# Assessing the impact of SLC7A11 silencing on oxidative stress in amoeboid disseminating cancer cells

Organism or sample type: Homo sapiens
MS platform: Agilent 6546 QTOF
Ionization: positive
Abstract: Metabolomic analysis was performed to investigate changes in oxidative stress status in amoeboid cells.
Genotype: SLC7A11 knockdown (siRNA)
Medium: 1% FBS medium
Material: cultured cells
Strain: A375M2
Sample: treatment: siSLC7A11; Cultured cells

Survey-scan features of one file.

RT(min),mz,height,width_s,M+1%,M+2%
10.92,1082.001,1.1e4,6,-,-
10.92,969.798,1.1e4,6,-,-
10.92,1083.533,1.1e4,5,-,-
10.92,836.597,1.0e4,6,-,-
10.92,800.184,9.7e3,4,-,-
10.92,800.139,9.7e3,5,-,-
10.92,1022.187,9.5e3,10,-,-
10.92,969.741,9.4e3,9,-,-
10.92,921.357,8.7e3,9,98,-
10.92,1083.587,8.0e3,9,-,-
10.92,1149.694,7.9e3,6,-,-
10.94,968.374,1.9e4,10,53,-
10.94,919.950,1.9e4,11,-,-
10.94,1022.170,1.7e4,8,-,-
10.94,1082.179,1.7e4,12,-,-
10.94,920.004,1.5e4,13,-,-
10.94,876.432,1.4e4,5,83,-
10.94,1082.240,1.4e4,11,-,-
10.94,968.638,1.3e4,10,91,-
10.94,1022.114,1.3e4,14,-,-
10.94,876.245,1.3e4,9,83,-
10.94,1023.505,1.3e4,10,-,-
10.94,920.205,1.3e4,11,-,-
10.94,1023.339,1.2e4,8,-,-
10.94,968.210,1.2e4,9,131,-
10.94,837.505,1.2e4,6,-,-
10.94,1023.619,1.0e4,12,-,-
10.94,920.318,1.0e4,4,-,-
10.94,920.447,9.3e3,9,-,-
10.94,1023.665,8.8e3,7,-,-
10.94,877.531,8.3e3,6,-,-
10.94,1023.518,8.3e3,8,-,-
10.94,1023.639,7.1e3,6,-,-
10.94,1033.216,6.5e3,8,-,-
10.96,1022.003,1.5e4,14,121,-
10.96,968.688,1.2e4,10,96,-
10.96,1082.060,1.2e4,7,-,-
10.96,977.480,9.4e3,7,-,-
10.96,1022.566,9.3e3,10,-,-
10.96,919.802,8.0e3,6,146,-
10.97,373.122,1.4e4,4,-,-
10.97,920.253,1.2e4,7,-,-
10.97,975.062,1.1e4,9,-,-
10.97,974.802,9.2e3,6,-,-
10.99,195.111,1.6e4,5,-,-
10.99,926.507,1.0e4,8,-,-
10.99,1008.559,9.4e3,4,-,-
10.99,1028.998,9.3e3,18,104,-
10.99,926.255,9.0e3,12,-,-
10.99,1034.055,9.0e3,7,-,-
10.99,890.665,7.2e3,8,-,-
11.01,926.357,1.2e4,9,-,-
11.01,975.000,1.2e4,12,-,-
11.01,974.900,1.2e4,10,-,-
11.01,1029.172,1.1e4,14,-,-
11.01,974.957,1.0e4,17,-,-
11.01,1099.986,9.3e3,6,-,-
11.01,975.218,9.1e3,15,-,-
11.01,878.483,9.0e3,7,-,-
11.01,975.115,8.9e3,10,87,-
11.01,968.751,8.7e3,10,-,-
11.01,1029.220,8.6e3,11,-,-
11.01,975.169,8.4e3,12,-,-
11.01,926.409,7.6e3,10,-,-
11.01,883.241,7.5e3,4,-,-
11.01,980.894,7.3e3,11,-,-
11.02,430.240,2.0e4,4,-,-
11.02,1029.284,1.3e4,13,-,-
11.02,1089.649,1.0e4,13,-,-
11.02,926.307,1.0e4,11,-,-
11.02,1024.665,9.5e3,6,-,-
11.02,882.196,9.3e3,7,-,-
11.02,926.203,9.2e3,10,-,-
11.02,1038.939,8.7e3,15,-,-
11.02,1015.215,8.2e3,6,-,-
11.02,1089.824,8.0e3,8,-,-
11.02,1089.708,7.9e3,13,-,-
11.02,976.323,7.3e3,7,-,-
11.02,1028.279,7.1e3,5,-,-
11.04,1029.058,1.3e4,13,-,-
11.04,970.644,1.3e4,10,-,-
11.04,1029.115,1.2e4,11,-,-
11.04,882.293,1.1e4,7,-,-
11.04,923.296,9.6e3,15,-,-
11.04,878.433,8.6e3,17,-,-
11.04,970.477,8.5e3,16,-,-
11.04,1092.530,8.2e3,12,-,-
11.04,926.163,7.9e3,14,-,-
11.06,1024.615,1.5e4,14,-,-
11.06,970.632,1.3e4,25,-,-
11.06,1024.393,1.2e4,17,-,-
11.06,926.456,1.2e4,13,-,-
11.06,922.154,1.2e4,14,58,-
11.06,922.202,1.1e4,9,70,-
11.06,970.788,1.1e4,13,75,-
11.06,1024.722,1.1e4,23,-,-
11.06,923.350,1.1e4,12,-,-
11.06,1084.532,9.9e3,12,-,-
11.06,922.352,9.3e3,5,-,-
11.06,923.404,8.5e3,6,-,-
11.06,974.844,8.4e3,9,-,-
11.06,1034.283,8.4e3,12,89,-
11.06,923.308,8.3e3,15,-,-
11.06,882.247,8.2e3,9,-,-
11.06,1026.823,6.6e3,10,-,-
11.07,922.002,1.3e4,25,-,-
11.07,970.748,1.3e4,9,-,-
11.07,1024.336,1.2e4,15,-,-
11.07,970.526,1.1e4,10,-,-
11.07,970.839,1.1e4,15,65,-
11.07,1084.882,1.0e4,12,-,-
11.07,1084.707,1.0e4,23,-,-
11.07,971.897,9.5e3,16,97,-
11.07,944.049,9.3e3,6,-,-
11.07,878.196,9.2e3,7,-,-
11.07,971.992,9.1e3,5,89,-
11.07,1025.772,8.8e3,4,-,-
11.07,1025.670,8.5e3,15,-,-
11.07,1031.455,7.7e3,8,-,-
11.07,882.442,7.3e3,8,-,-
11.07,970.425,6.9e3,15,-,-
11.07,1024.222,6.8e3,9,198,-
11.09,942.483,1.6e4,7,-,-
11.09,1024.573,1.4e4,11,-,-
11.09,922.255,1.3e4,9,-,-
11.09,1014.898,1.2e4,4,-,-
11.09,1024.445,1.2e4,12,-,-
11.09,1014.979,1.2e4,13,-,-
11.09,942.411,1.2e4,7,-,-
11.09,970.683,1.1e4,24,-,-
11.09,922.218,1.0e4,5,-,-
11.09,942.328,9.9e3,8,-,-
11.09,1016.516,9.9e3,5,-,-
11.09,1084.593,9.7e3,9,-,-
11.09,972.363,9.0e3,6,-,-
11.09,971.740,9.0e3,6,103,-
11.09,878.288,8.8e3,7,-,-
11.09,981.582,8.5e3,9,-,-
11.09,928.648,8.4e3,12,-,-
11.09,1028.665,7.6e3,11,-,-
11.09,928.705,7.5e3,10,-,-
11.09,979.901,7.0e3,8,-,-
11.11,1024.505,1.4e4,22,-,-
11.11,942.629,1.1e4,10,-,-
11.11,214.926,1.1e4,7,-,-
11.11,972.115,1.1e4,10,-,-
11.11,1025.724,1.1e4,10,-,-
11.11,1084.766,1.1e4,17,-,-
11.11,879.583,9.7e3,6,-,-
11.11,1084.827,9.4e3,10,-,-
11.11,1024.280,9.1e3,12,94,-
11.11,977.424,8.9e3,8,-,-
11.11,943.979,8.9e3,8,-,-
11.11,1024.632,8.4e3,8,-,-
11.11,942.343,8.4e3,10,-,-
11.11,1031.617,8.3e3,22,-,-
11.11,943.904,8.0e3,6,-,-
11.11,1099.396,7.7e3,8,-,-
11.11,1110.986,7.6e3,5,-,-
11.11,942.195,7.5e3,5,142,-
11.11,970.699,7.4e3,20,-,-
11.11,972.737,7.1e3,12,-,-
11.12,884.433,1.0e4,11,-,-
11.12,1084.651,9.8e3,18,-,-
11.12,1031.439,8.9e3,8,-,-
11.12,879.390,8.3e3,6,153,-
11.12,1099.228,8.2e3,7,-,-
11.12,977.538,8.1e3,7,-,-
11.12,1024.350,8.0e3,8,-,-
11.12,1034.505,7.7e3,15,-,-
11.12,1028.441,7.4e3,6,-,-
11.12,1033.057,6.2e3,8,-,-
11.12,1031.817,6.0e3,6,-,-
11.14,1014.823,1.0e4,8,-,-
11.14,1031.501,8.6e3,16,-,-
11.14,1099.310,7.7e3,19,-,-
11.14,1035.446,6.6e3,15,-,-
11.16,1024.672,1.4e4,11,-,-
11.16,1031.722,9.0e3,13,-,-
11.16,942.263,8.6e3,8,-,-
11.16,1025.605,7.6e3,10,-,-
11.16,929.702,7.0e3,7,-,-
11.16,475.321,6.6e3,28,-,-
11.17,977.314,9.2e3,14,-,-
11.17,971.684,8.5e3,21,-,-
11.17,974.902,8.2e3,9,-,-
11.17,1031.797,7.0e3,7,-,-
11.17,1031.777,6.2e3,8,-,-
11.17,1035.507,5.7e3,11,-,-
11.19,1031.557,8.5e3,9,-,-
11.19,928.603,7.1e3,10,-,-
11.21,288.177,1.3e4,4,-,-
11.21,169.095,9.6e3,4,-,-
11.21,977.479,7.1e3,9,-,-
11.21,1092.181,6.8e3,12,-,-
11.21,1033.900,6.4e3,7,-,-
11.21,1033.782,6.1e3,7,-,-
11.21,372.868,5.9e3,6,-,-
11.22,297.085,1.2e4,5,-,-
11.22,928.455,8.5e3,14,-,-
